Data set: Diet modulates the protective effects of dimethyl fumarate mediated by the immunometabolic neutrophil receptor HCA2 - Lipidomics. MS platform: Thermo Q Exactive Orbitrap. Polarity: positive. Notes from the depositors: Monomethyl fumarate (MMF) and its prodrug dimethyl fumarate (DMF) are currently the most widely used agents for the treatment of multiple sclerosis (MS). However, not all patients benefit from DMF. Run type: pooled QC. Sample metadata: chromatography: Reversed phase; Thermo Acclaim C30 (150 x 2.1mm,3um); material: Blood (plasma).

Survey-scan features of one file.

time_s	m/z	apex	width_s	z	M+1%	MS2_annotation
176	568.333	1.6e7	13	1	35	C28H52NO7P [M+Na]+
180	855.538	1.4e7	25	1	34
183	1013.648	5.0e7	23	1	59	C48H100N2NaO14P2+
186	496.337	2.2e9	14	1	26	C24H51NO7P+
186	991.667	5.1e8	14	1	54	C48H101N2O14P2+
186	478.326	6.5e7	14	1	29
192	1024.726	3.1e7	10	1	57
194	1017.682	1.9e8	13	1	56
194	1039.664	2.8e7	16	1	54
196	522.352	1.4e9	13	1	29
196	1043.697	2.1e8	13	1	60	C52H105N2O14P2+
196	529.396	1.7e8	13	1	28
196	1050.741	4.8e7	10	1	54
196	504.341	3.5e7	13	1	28
199	1065.679	5.2e7	11	1	56	C52H104N2NaO14P2+
202	544.334	4.3e7	17	1	28
205	674.439	1.6e7	17	3	113
207	548.367	5.0e7	14	1	32
207	645.089	2.0e7	17	3	90
207	936.604	2.0e7	20	2	96
207	659.764	1.9e7	17	3	114
210	892.578	3.5e7	17	2	95
210	914.590	2.8e7	17	2	90
210	630.414	1.9e7	17	3	102
210	615.738	1.7e7	17	3	106
213	870.565	4.3e7	17	2	93
213	848.552	4.1e7	20	2	86
216	826.539	3.7e7	17	2	88
216	482.357	3.0e7	12	1	29	C24H53NO6P+
216	804.526	2.5e7	17	2	91
219	510.352	5.9e7	14	1	27
219	782.513	1.9e7	17	2	85
222	616.172	3.2e7	17	1	38
222	508.373	2.2e7	14	1	32
233	547.353	4.9e7	12	1	17
239	524.368	2.6e9	11	1	29
239	1047.730	5.3e8	11	1	58	C52H109N2O14P2+
239	1069.711	1.3e8	16	1	62	C52H108N2NaO14P2+
239	506.358	6.2e7	11	1	23	C26H53NO6P+
239	1593.072	3.1e7	11	1	117
239	1331.392	1.4e7	11	2	124
242	1073.745	1.7e7	11	1	55
244	550.384	5.1e7	11	1	32
249	546.350	1.6e8	10	-	-
249	487.277	3.5e7	10	1	24
263	538.384	3.8e7	11	1	30	LPC 19:0, C27H56NO7P [M+H]+
287	574.383	1.7e7	8	1	29
290	552.401	2.7e7	12	1	33	LPC 20:0, C28H58NO7P [M+H]+
290	622.442	1.7e7	11	1	35	C32H65NO8P+
344	647.512	1.7e7	11	1	39	C35H71N2O6P [M+H]+
346	650.476	1.9e7	14	1	42	C34H69NO8P+
349	675.677	4.7e7	9	1	50
349	338.341	3.8e7	9	1	26	FA 22:1 amide, C22H43NO [M+H]+
415	675.543	5.9e7	15	1	42	C37H75N2O6P [M+H]+
415	697.525	2.4e7	12	1	41	C37H75N2NaO6P+
417	778.537	2.7e7	13	1	48	C44H76NO8P [M+H]+
421	678.506	1.0e8	14	1	40	C36H72NO8P [M+H]+
421	700.488	1.9e7	16	1	41
424	804.552	6.8e7	17	1	50	C46H78NO8P [M+H]+
424	854.568	5.9e7	14	1	57	PC 42:10, C50H80NO8P [M+H]+
424	1372.793	1.4e7	11	1	78
427	701.558	1.2e8	15	1	44	SM 34:2;O2, C39H77N2O6P [M+H]+
427	723.540	4.0e7	15	1	43	C39H77N2NaO6P+
430	704.521	5.7e7	14	1	41	C38H75NO8P+
436	754.537	1.0e8	14	1	48
436	776.519	2.0e7	14	1	45
444	830.568	2.6e8	15	1	54
444	852.549	4.4e7	15	1	53
444	608.463	2.5e7	15	1	38	LPC 24:0, C32H66NO7P [M+H]+
447	780.552	2.2e8	18	1	48	C44H78NO8P [M+H]+
447	802.534	3.4e7	18	1	51	C44H78NNaO8P+
450	730.537	3.0e8	15	1	44	PC 32:2, C40H76NO8P [M+H]+
450	752.518	5.0e7	15	1	45	C40H76NNaO8P+
456	711.540	1.5e7	23	1	40
460	756.553	5.0e8	23	1	46
460	689.558	6.1e7	14	1	44
460	778.534	5.8e7	23	1	51	C42H78NO8P [M+Na]+
460	792.552	1.6e7	14	1	48	C45H79NO8P+
463	806.568	9.2e8	16	1	51	C46H81NO8P+
463	828.549	8.9e7	16	1	53	C46H80NO8P [M+Na]+
463	1562.112	2.1e7	23	1	103
463	1612.127	2.0e7	14	1	97
463	1584.094	1.5e7	14	1	112
463	1634.110	1.5e7	14	1	112
472	599.502	7.3e7	12	1	42
472	876.557	3.0e7	12	1	51
472	719.568	1.6e7	16	1	47	C39H79N2O7P [M+H]+
476	1564.128	6.1e7	13	1	89
479	782.568	1.4e9	16	1	49
479	804.549	1.0e8	23	1	49
479	856.583	5.8e7	17	1	51	C50H83NO8P+
479	625.518	2.9e7	14	1	45	C41H69O4+
479	1586.109	2.5e7	16	1	108
479	902.573	1.4e7	14	1	55
483	768.553	3.8e7	17	1	48
483	575.502	2.3e7	16	1	40	C37H68O5 [M+H-H2O]+
493	794.568	2.3e7	19	1	50	C45H80NO8P [M+H]+
495	744.553	1.2e8	16	1	47	C41H78NO8P [M+H]+
495	778.535	4.7e7	16	1	49	C42H78NNaO8P+
495	766.535	1.5e7	12	1	46
499	1194.817	4.0e7	13	1	81
502	828.549	7.4e7	24	1	56
502	1562.111	2.3e7	18	1	99
506	806.568	4.0e9	18	1	51	PC 38:6, C46H80NO8P [M+H]+
506	703.574	1.0e9	18	1	44
506	1612.128	3.4e8	14	1	105
506	1509.133	1.2e8	14	1	97
506	770.568	4.2e7	27	1	51	C43H81NO8P+
506	1634.109	3.8e7	18	1	117
506	1531.114	1.6e7	18	1	101
506	1406.138	1.6e7	11	1	94
509	1638.143	6.9e7	17	1	101
509	725.555	2.4e7	20	1	46
513	832.583	8.4e8	17	1	54	C48H82NO8P [M+H]+
513	706.537	2.3e8	17	1	43	C38H77NO8P+
513	1512.093	1.9e7	20	1	106
513	1664.159	1.5e7	10	1	106
516	738.645	3.1e8	17	1	46
516	854.565	3.4e7	14	1	55	C48H82NO8P [M+Na]+
519	792.589	4.2e7	13	1	51	PC O-38:6, C46H82NO7P [M+H]+
519	1538.110	2.3e7	17	1	71
519	737.640	1.4e7	13	-	-
523	732.553	1.2e9	13	1	45
523	754.534	6.1e7	10	1	42
523	1464.097	3.6e7	13	-	-
523	729.590	2.9e7	17	1	41	SM 36:2;O2, C41H81N2O6P [M+H]+
523	858.598	1.9e7	25	1	59	PC 42:8, C50H84NO8P [M+H]+
523	1536.093	1.6e7	13	-	-
526	1514.113	1.2e8	15	1	91
526	804.549	6.1e7	22	1	47
530	782.569	6.5e9	15	1	49
530	1564.129	8.4e8	15	1	100
530	786.578	2.6e7	15	-	-
530	764.522	2.2e7	19	1	52	PE 38:6, C43H74NO8P [M+H]+
530	2347.694	2.1e7	11	1	52
530	1546.082	2.1e7	15	1	90
530	1586.109	2.0e7	19	1	127
530	2368.672	2.0e7	15	-	-
530	1955.911	1.7e7	11	-	-
534	1590.143	2.6e8	15	1	97
534	570.546	4.4e7	15	1	36
534	1524.120	2.3e7	11	-	-
538	808.583	2.4e9	15	1	51
538	1616.159	9.1e7	11	1	100
538	830.565	2.9e7	15	1	48
538	820.580	1.7e7	15	-	-	C47H83NO8P+
541	1567.143	2.0e8	29	-	-
541	1540.128	1.7e8	18	1	102
544	758.569	8.4e9	18	1	47	PC 34:2, C42H80NO8P [M+H]+
544	1908.412	1.4e7	11	-	-
548	1516.130	2.3e9	18	1	92
548	1538.110	3.3e7	22	1	95
548	2296.672	2.3e7	25	1	88
548	1543.590	1.8e7	14	1	82
552	1542.144	8.2e8	15	1	95
552	780.550	9.5e7	25	1	42	C42H80NO8P [M+Na]+
552	2309.681	2.0e7	15	1	88
552	2310.184	1.9e7	11	1	46
552	790.571	1.8e7	15	1	60	PC O-38:7, C46H80NO7P [M+H]+
552	1551.620	1.6e7	22	2	94
552	2321.688	1.5e7	15	1	203
555	784.583	3.3e9	18	1	49
555	1568.159	2.4e8	15	1	94
555	1564.125	3.6e7	18	1	110
555	740.522	3.4e7	11	1	45
555	1524.098	2.3e7	14	1	91
555	1564.628	1.7e7	15	2	223
555	1956.917	1.4e7	21	1	46
559	806.566	8.2e7	21	1	56
559	1590.141	2.1e7	21	1	95
562	820.583	5.3e7	18	1	48	C47H82NO8P [M+H]+
562	766.537	3.7e7	14	1	47	C43H77NO8P+
562	577.519	1.9e7	14	1	41	C37H69O4+
562	625.518	1.7e7	14	1	38
566	720.554	1.8e7	13	1	46	C39H79NO8P+
569	1511.173	4.4e7	14	1	95
569	775.594	4.0e7	14	1	44
569	830.565	2.8e7	32	1	46
573	808.584	1.9e9	18	1	53
573	753.613	1.8e9	15	1	46
573	1561.189	1.7e8	15	1	96
573	1537.189	1.5e8	18	1	86
573	752.607	1.2e8	15	-	-
573	1616.160	9.2e7	15	1	98
573	1506.217	8.8e7	15	1	89
573	792.589	7.4e7	18	1	50
573	1640.166	3.6e7	18	1	96
573	716.522	1.7e7	15	1	48	C39H75NO8P+
577	627.534	3.4e8	15	1	45
577	904.589	1.6e8	15	1	55
577	1592.160	1.5e8	15	1	103
577	746.569	9.7e7	18	1	47
577	887.563	5.5e7	15	1	50
577	818.603	4.5e7	18	1	51
577	1671.138	3.7e7	15	1	101
577	1695.139	3.5e7	15	1	98
577	1791.145	2.4e7	11	1	107
577	1774.118	2.3e7	11	1	108
581	748.527	2.1e7	14	1	47
581	1587.205	1.6e7	18	1	81
